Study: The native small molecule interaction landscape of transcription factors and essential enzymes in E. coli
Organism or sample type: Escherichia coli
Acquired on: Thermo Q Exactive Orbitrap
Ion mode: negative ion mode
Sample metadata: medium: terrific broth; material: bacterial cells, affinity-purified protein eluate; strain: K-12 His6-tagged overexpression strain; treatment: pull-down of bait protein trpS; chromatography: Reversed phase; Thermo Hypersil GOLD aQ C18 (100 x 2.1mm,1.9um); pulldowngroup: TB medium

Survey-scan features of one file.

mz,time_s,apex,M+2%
379.268,543,2.0e5,-
747.518,544,2.6e6,-
773.533,544,2.2e6,-
379.280,544,2.4e5,-
244.118,544,1.4e5,-
216.095,545,1.3e5,-
250.144,546,3.0e5,-
453.270,548,9.6e5,-
275.149,548,1.3e5,-
378.276,549,1.6e6,-
511.257,549,7.8e5,-
793.568,549,4.4e5,-
281.248,549,1.8e5,-
436.263,549,1.8e5,-
303.108,549,1.5e5,-
203.055,549,1.3e5,-
391.288,550,4.8e5,-
535.312,550,1.5e5,-
135.893,550,1.3e5,-
435.260,552,7.0e5,-
512.259,552,3.0e5,-
265.031,552,1.8e5,-
641.090,556,2.4e5,-
439.246,560,1.3e5,-
619.300,564,1.3e5,-
825.107,568,4.2e5,-
265.036,575,1.8e5,-
154.050,575,1.3e5,-
525.328,577,4.1e5,-
724.329,578,1.4e5,-
451.547,579,1.6e5,-
535.311,579,1.4e5,-
367.358,582,2.2e5,-
1017.220,582,1.4e5,-
299.186,582,1.4e5,-
1028.252,588,1.9e5,-
677.548,588,1.3e5,-
314.078,588,1.3e5,-
481.283,589,1.3e5,-
